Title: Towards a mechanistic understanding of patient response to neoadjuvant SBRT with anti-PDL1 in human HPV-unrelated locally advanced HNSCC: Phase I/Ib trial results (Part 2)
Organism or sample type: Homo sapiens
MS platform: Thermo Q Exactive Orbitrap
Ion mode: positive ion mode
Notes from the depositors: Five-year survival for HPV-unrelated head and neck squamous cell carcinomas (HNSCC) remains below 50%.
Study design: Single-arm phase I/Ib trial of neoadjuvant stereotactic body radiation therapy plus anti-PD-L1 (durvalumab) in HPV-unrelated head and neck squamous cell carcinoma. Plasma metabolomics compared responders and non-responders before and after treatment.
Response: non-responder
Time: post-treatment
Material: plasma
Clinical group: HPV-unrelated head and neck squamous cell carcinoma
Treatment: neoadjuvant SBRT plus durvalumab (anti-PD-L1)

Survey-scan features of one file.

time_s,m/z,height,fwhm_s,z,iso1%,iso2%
37,70.013,2.0e7,3,-,-,-
37,79.018,1.7e7,4,-,-,-
37,99.531,1.3e7,3,-,-,-
37,102.535,9.1e6,3,-,-,-
37,91.027,7.4e6,4,-,-,-
37,82.022,3.8e6,3,-,-,-
37,282.905,3.2e6,2,-,-,-
37,88.023,2.2e6,3,-,-,-
37,102.533,1.4e6,3,-,-,-
37,111.541,1.2e6,3,-,-,-
37,480.850,9.4e5,2,-,-,-
37,100.033,9.2e5,3,-,-,-
37,70.514,8.6e5,3,-,-,-
37,412.862,7.2e5,2,-,-,-
37,79.520,7.2e5,2,-,-,-
37,91.524,7.0e5,4,-,-,-
37,82.019,6.5e5,2,-,-,-
37,307.953,6.0e5,2,-,-,-
37,140.068,5.3e5,2,-,-,-
37,220.934,1.2e7,2,1,3,-
37,111.039,1.2e7,3,-,-,-
37,152.947,3.7e6,2,-,-,-
37,193.974,3.5e6,2,-,-,-
37,350.892,3.4e6,2,1,5,-
37,418.879,2.8e6,1,-,-,-
37,486.866,1.8e6,1,-,-,-
37,156.077,1.6e6,3,-,-,-
37,323.931,1.4e6,2,-,-,-
37,554.854,1.1e6,2,-,-,-
37,334.914,9.8e5,2,-,-,-
37,622.841,9.6e5,1,-,-,-
37,170.958,8.2e5,2,-,-,-
37,402.902,8.1e5,1,-,-,-
37,690.828,7.5e5,1,-,-,-
37,548.837,7.2e5,1,-,-,-
37,616.824,6.8e5,1,-,-,-
37,103.032,6.6e5,4,-,-,-
37,470.889,5.4e5,2,-,-,-
37,502.840,4.7e5,1,-,-,-
37,288.921,1.3e7,2,1,4,2
37,356.909,4.7e6,2,1,6,-
37,424.896,3.8e6,2,1,7,-
37,492.883,2.9e6,2,1,8,-
37,304.895,2.9e6,2,1,5,8
37,560.871,2.2e6,2,1,10,-
37,272.944,1.7e6,2,1,11,13
37,185.115,1.6e6,4,1,9,-
37,440.870,1.5e6,2,-,-,-
37,372.883,1.2e6,2,-,-,-
37,508.857,1.1e6,2,-,-,-
37,204.957,9.8e5,2,1,12,15
37,340.932,7.5e5,2,-,-,-
37,576.845,7.4e5,2,-,-,-
37,408.919,6.9e5,2,-,-,-
37,758.816,5.7e5,1,-,-,-
37,236.908,5.2e5,2,-,-,-
37,476.906,4.9e5,2,-,-,-
37,826.803,4.8e5,1,-,-,-
37,261.961,4.7e5,2,-,-,-
38,628.858,1.6e6,2,1,12,-
38,696.845,1.4e6,2,1,11,-
38,764.833,9.5e5,2,-,-,-
38,135.003,6.8e5,3,-,-,-
38,712.820,6.7e5,1,-,-,-
38,644.832,6.7e5,2,-,-,-
38,832.820,6.4e5,1,-,-,-
38,780.807,4.8e5,1,-,-,-
38,191.077,1.3e6,2,-,-,-
38,170.092,1.1e6,4,-,-,-
38,177.061,7.9e5,2,-,-,-
38,676.856,6.8e5,1,-,-,-
38,169.095,6.5e5,2,-,-,-
38,327.051,5.0e5,2,-,-,-
38,301.141,4.7e5,3,-,-,-
38,226.951,9.7e7,2,1,3,1
38,90.977,5.9e7,2,1,1,-
38,242.925,4.2e7,2,1,3,7
38,158.964,2.9e7,2,1,2,1
38,362.926,1.8e7,2,1,5,2
38,430.913,1.6e7,2,1,7,2
38,378.900,1.1e7,2,1,6,7
38,498.900,9.7e6,2,1,7,3
38,446.887,9.5e6,2,1,7,7
38,294.939,8.7e6,2,1,5,-
38,258.899,7.3e6,2,1,3,13
38,566.888,6.9e6,2,1,9,4
38,310.912,6.4e6,2,1,5,7
38,106.950,6.3e6,2,-,-,-
38,174.938,5.8e6,2,-,-,-
38,514.874,5.8e6,2,1,9,7
38,634.875,5.4e6,2,1,10,-
38,582.862,4.5e6,2,1,10,7
38,702.863,4.5e6,2,1,10,-
38,650.849,4.0e6,2,1,10,-
38,718.837,3.5e6,2,1,13,-
38,770.850,3.1e6,2,1,11,-
38,394.874,2.8e6,1,-,-,-
38,786.824,2.8e6,2,1,12,11
38,462.861,2.5e6,1,-,-,-
38,175.119,2.2e6,3,1,6,-
38,838.837,2.1e6,2,1,13,-
38,530.848,2.0e6,1,-,-,-
38,854.811,1.8e6,2,-,-,-
38,326.886,1.6e6,2,-,-,-
38,666.823,1.5e6,1,-,-,-
38,598.836,1.5e6,1,-,-,-
38,734.810,1.3e6,2,1,16,-
38,189.160,1.3e6,2,-,-,-
38,190.912,1.2e6,2,-,-,-
38,906.825,1.2e6,1,-,-,-
38,802.798,1.1e6,1,-,-,-
38,922.799,1.0e6,1,-,-,-
38,132.003,8.6e5,2,-,-,-
38,870.785,8.5e5,1,-,-,-
38,274.873,7.4e5,1,-,-,-
38,684.843,7.2e5,1,-,-,-
38,752.830,7.0e5,1,-,-,-
38,161.128,6.5e5,3,-,-,-
38,744.843,6.3e5,1,-,-,-
38,608.868,5.5e5,1,-,-,-
38,642.862,5.4e5,1,-,-,-
38,710.849,5.1e5,1,-,-,-
38,828.806,4.8e5,1,-,-,-
38,974.813,4.8e5,1,-,-,-
38,812.830,4.7e5,1,-,-,-
38,478.835,4.6e5,1,-,-,-
39,122.924,5.1e6,2,-,-,-
39,556.859,1.2e6,1,-,-,-
39,708.807,7.9e5,1,-,-,-
39,692.832,7.6e5,1,1,17,-
39,760.819,6.6e5,1,1,31,-
39,124.923,5.9e5,2,-,-,-
39,776.795,5.9e5,1,-,-,-
39,216.923,1.7e7,1,-,-,-
39,352.897,3.5e6,1,-,-,-
39,420.884,2.7e6,1,-,-,-
39,368.871,2.5e6,1,-,-,-
39,436.858,2.2e6,1,-,-,-
39,488.872,1.6e6,1,-,-,-
39,284.910,1.5e6,1,-,-,-
39,504.845,1.5e6,1,-,-,-
39,354.894,1.1e6,1,-,-,-
39,96.922,8.8e6,2,-,-,-
39,112.896,4.0e6,2,-,-,-
39,206.894,3.3e6,1,-,-,-
39,98.919,2.6e6,2,-,-,-
39,222.868,2.2e6,1,-,-,-
39,208.891,2.0e6,1,-,-,-
39,224.865,1.5e6,1,-,-,-
39,225.034,1.2e6,1,-,-,-
39,114.893,1.1e6,2,-,-,-
39,150.014,5.4e5,2,-,-,-
40,162.112,1.3e8,1,1,7,-
40,104.107,5.7e7,1,1,5,-
40,80.948,1.6e7,2,-,-,-
40,147.076,1.4e7,2,1,5,-
40,219.026,1.0e7,2,1,5,6
40,130.050,8.4e6,3,1,5,-
40,82.945,5.5e6,2,-,-,-
40,191.040,5.3e6,2,1,5,-
40,169.058,5.0e6,2,1,5,-
40,90.055,3.9e6,1,-,-,-
40,256.820,3.8e6,1,-,-,-
40,254.823,3.0e6,1,-,-,-
40,138.906,2.9e6,1,-,-,-
40,196.865,2.7e6,1,-,-,-
40,198.862,2.5e6,2,-,-,-
40,272.794,2.3e6,1,-,-,-
40,140.903,1.9e6,1,-,-,-
40,270.797,1.7e6,1,-,-,-
40,120.065,1.7e6,3,-,-,-
40,258.817,1.7e6,1,-,-,-
40,212.839,1.6e6,1,-,-,-
40,207.014,1.6e6,2,-,-,-
40,214.836,1.6e6,1,-,-,-
40,176.103,1.5e6,2,-,-,-
40,274.791,1.3e6,1,-,-,-
40,388.711,1.1e6,1,-,-,-
40,314.779,1.0e6,1,-,-,-
40,185.032,1.0e6,2,-,-,-
40,164.930,8.1e5,3,-,-,-
40,288.768,8.0e5,1,-,-,-
40,200.859,7.9e5,1,-,-,-
40,154.880,7.6e5,2,-,-,-
40,169.986,7.5e5,2,-,-,-
40,164.029,6.9e5,2,-,-,-
40,248.998,6.1e5,1,-,-,-
40,286.771,6.1e5,1,-,-,-
40,151.048,6.0e5,2,-,-,-
40,106.050,5.1e5,2,-,-,-
40,180.904,4.6e5,2,-,-,-
40,203.052,6.6e7,2,1,6,1
40,114.066,2.0e7,2,1,4,-
40,383.115,6.7e6,1,-,-,-
40,261.011,4.1e6,2,-,-,-
40,193.155,3.4e6,1,-,-,-
40,318.969,3.3e6,1,-,-,-
40,244.079,2.6e6,2,-,-,-
40,136.048,2.3e6,1,-,-,-
40,76.076,2.3e6,1,-,-,-
40,320.966,2.1e6,1,-,-,-
40,376.928,1.7e6,1,-,-,-
40,148.060,1.6e6,3,-,-,-
40,378.925,1.5e6,1,-,-,-
40,198.085,1.2e6,1,-,-,-
40,263.008,1.1e6,1,-,-,-
40,159.076,1.1e6,3,-,-,-
40,152.022,8.9e5,1,-,-,-
40,334.943,7.4e5,1,-,-,-
40,392.902,7.2e5,1,-,-,-
40,192.024,5.8e5,1,-,-,-
40,276.985,5.3e5,2,-,-,-
40,220.067,5.1e5,2,-,-,-
40,221.186,4.7e5,1,-,-,-
40,205.068,4.6e5,2,-,-,-
40,118.086,1.7e8,2,1,6,-
40,129.066,5.9e6,2,1,5,-
40,219.047,5.9e6,2,1,7,-
40,140.068,5.0e6,1,-,-,-
40,80.049,3.3e6,3,1,5,-
40,241.029,3.0e6,1,-,-,-
40,160.097,2.0e6,2,-,-,-
40,156.042,1.7e6,1,-,-,-
40,231.145,1.1e6,1,-,-,-
40,257.003,8.8e5,1,-,-,-
40,441.074,8.1e5,1,-,-,-
40,323.011,7.0e5,1,-,-,-
40,421.092,6.7e5,1,-,-,-
40,126.022,6.3e5,4,-,-,-
40,119.083,5.7e5,2,-,-,-
40,79.042,4.7e5,2,-,-,-
41,132.077,1.3e7,2,1,4,-
41,235.165,4.2e6,1,-,-,-
41,146.117,3.6e6,1,1,7,-
41,375.017,2.1e6,3,1,11,-
41,74.096,1.2e6,2,-,-,-
41,517.124,1.1e6,1,-,-,-
41,417.002,1.1e6,1,-,-,-
41,539.106,1.0e6,1,-,-,-
41,279.191,1.0e6,2,-,-,-
41,249.155,9.2e5,2,-,-,-
41,432.976,6.1e5,1,-,-,-
41,122.027,5.5e5,2,-,-,-
41,116.070,4.6e7,2,1,5,-
41,337.061,1.6e7,4,1,12,2
41,353.035,5.1e6,4,1,12,5
41,359.043,3.9e6,4,1,8,-
41,217.082,3.3e6,2,1,7,-
41,261.180,3.1e6,1,1,13,-
41,651.134,2.9e6,2,1,23,4
41,673.116,1.2e6,2,-,-,-
41,205.119,1.1e6,2,-,-,-
41,667.108,1.1e6,2,-,-,-
41,239.063,9.1e5,2,-,-,-
41,102.066,6.3e5,2,-,-,-
41,689.089,6.1e5,2,-,-,-
41,121.072,5.9e5,1,-,-,-
41,293.097,5.0e8,2,1,11,2
41,315.079,2.5e8,2,1,10,2
41,144.102,2.4e8,2,1,7,-
41,204.123,1.3e8,2,1,9,1
41,132.102,8.0e7,2,1,6,-
41,331.053,3.2e7,2,1,9,6
41,86.096,2.5e7,2,1,4,-
41,169.035,1.9e7,2,1,5,-
41,72.081,1.7e7,2,1,4,-
41,182.081,1.2e7,2,1,8,-
41,160.133,9.4e6,2,1,9,-
41,130.086,9.2e6,2,1,5,-
41,229.154,8.4e6,2,1,10,-
41,629.152,7.5e6,2,1,22,6
41,160.060,7.0e6,2,1,7,3
41,137.046,5.8e6,1,1,5,6
41,249.108,4.8e6,2,1,9,-
41,150.058,4.3e6,1,1,6,-
41,287.196,3.6e6,1,-,-,-
41,144.982,3.4e6,1,-,-,-
41,136.076,3.2e6,2,1,9,-
41,102.128,3.2e6,1,-,-,-
41,366.111,2.9e6,1,1,18,-
41,165.055,2.7e6,1,-,-,-
41,529.399,2.6e6,1,1,33,-
41,645.126,2.1e6,2,1,27,13
41,607.170,2.1e6,2,1,28,-
41,218.138,1.9e6,1,-,-,-
41,192.159,1.7e6,1,1,11,-
41,146.980,1.5e6,1,-,-,-
41,156.077,1.4e6,2,-,-,-
41,102.055,1.3e6,2,-,-,-
41,186.112,1.3e6,1,-,-,-
41,241.154,1.3e6,1,-,-,-
41,145.049,1.2e6,2,-,-,-
41,349.084,1.1e6,1,-,-,-
41,585.188,1.1e6,2,1,30,-
41,148.097,1.0e6,2,-,-,-
41,123.044,9.7e5,1,-,-,-
41,384.120,9.3e5,3,-,-,-
41,76.039,8.8e5,8,-,-,-
41,290.159,8.6e5,1,-,-,-
41,314.122,8.4e5,1,-,-,-
41,347.217,7.7e5,1,-,-,-
41,145.099,7.3e5,2,-,-,-
41,188.128,6.6e5,1,-,-,-
41,88.112,6.5e5,1,-,-,-
41,85.028,6.3e5,2,-,-,-
41,147.044,5.9e5,1,-,-,-
41,153.138,5.8e5,1,-,-,-
41,943.224,5.5e5,1,-,-,-
41,192.069,5.2e5,1,-,-,-
41,152.071,5.0e5,1,-,-,-
41,143.118,4.9e5,2,-,-,-
41,88.039,4.8e5,2,-,-,-
41,187.058,4.6e5,1,-,-,-
41,166.086,1.4e7,1,1,8,-
41,265.203,1.1e7,1,2,34,-
41,120.081,7.8e6,1,1,8,-
41,215.016,3.6e6,2,1,8,-
41,332.140,3.1e6,3,1,15,-
41,98.984,2.3e6,6,-,-,-
41,158.118,1.3e6,2,-,-,-
41,153.066,1.1e6,1,-,-,-
41,133.032,9.5e5,1,-,-,-
41,505.089,9.3e5,1,-,-,-
41,84.044,8.2e5,4,-,-,-
41,248.149,7.8e5,2,-,-,-
41,236.998,7.8e5,2,-,-,-
41,232.154,7.6e5,1,-,-,-
41,163.053,7.5e5,1,-,-,-
41,191.017,5.3e5,2,-,-,-
41,119.049,4.7e5,1,-,-,-
41,210.061,4.7e5,1,-,-,-
41,114.055,4.6e5,2,-,-,-
42,172.133,1.3e7,4,1,8,-
42,188.070,2.8e6,3,1,12,-
42,205.097,2.4e6,3,1,12,-
42,170.096,9.9e5,71,1,18,-
42,181.072,5.3e5,3,-,-,-
42,154.123,1.5e6,4,-,-,-
42,142.948,8.2e5,3,-,-,-
42,246.170,7.7e5,4,-,-,-
42,185.128,4.8e5,4,-,-,-
42,167.013,4.8e5,8,-,-,-
43,367.991,1.3e6,5,1,15,-
43,198.097,9.4e5,4,-,-,-
43,102.034,8.2e5,8,-,-,-
43,389.973,5.4e5,3,-,-,-
43,403.967,4.7e5,4,-,-,-
43,84.081,1.8e7,12,1,6,-
45,146.027,9.6e5,5,1,6,-
45,383.982,5.7e5,7,-,-,-
46,83.060,2.0e7,10,1,5,-
46,74.060,6.6e6,10,1,4,-
46,381.986,2.0e6,7,-,-,-
46,212.143,6.9e5,70,-,-,-
46,331.045,6.0e5,6,-,-,-
47,235.092,4.4e6,13,1,9,-
47,247.092,1.5e6,10,-,-,-
47,585.188,1.2e6,6,1,24,-
47,187.071,7.5e5,14,-,-,-
48,317.056,1.1e6,7,1,11,-
48,638.099,1.1e6,12,-,-,-
48,88.076,9.1e5,7,-,-,-
48,102.055,8.2e5,6,-,-,-
49,76.076,4.7e5,6,-,-,-
50,349.017,1.5e6,18,-,-,-
50,642.106,6.0e5,7,1,41,11
50,351.012,5.0e5,12,-,-,-
50,131.081,4.8e5,17,1,7,-
50,189.087,4.2e6,13,1,8,1
51,169.036,1.3e6,2,1,4,-
52,137.046,9.0e5,2,-,-,-
52,150.058,4.9e5,2,-,-,-
53,182.081,1.4e6,5,1,9,-
53,136.076,5.4e5,7,1,10,-
54,350.015,2.0e6,24,-,-,-
55,346.009,5.4e6,35,1,10,-
58,133.105,4.9e5,11,-,-,-
61,86.096,2.6e6,12,-,-,-
61,132.102,7.9e6,11,-,-,-
62,102.091,1.8e6,23,1,5,-
62,82.065,1.3e6,24,-,-,-
64,153.066,5.7e5,9,1,6,-
66,371.020,1.5e6,36,1,14,6
68,80.049,3.3e6,25,1,6,-
71,216.069,5.1e5,7,1,8,-
74,143.040,7.5e5,42,-,-,-
74,85.076,5.9e5,40,-,-,-
74,337.014,5.0e5,43,1,14,8
75,140.986,1.5e6,23,-,-,-
84,98.512,8.8e5,41,-,-,-
84,116.962,7.1e5,49,-,-,-
84,140.986,1.5e6,9,-,-,-
84,113.964,8.2e5,40,-,-,-
84,139.982,9.8e5,21,-,-,-
87,144.957,5.9e5,51,-,-,-
91,140.986,1.6e6,4,-,-,-
92,166.086,3.1e6,11,1,8,-
92,120.081,1.6e6,12,1,7,-
92,102.091,1.5e6,16,1,5,-
94,100.076,5.9e6,17,1,5,-
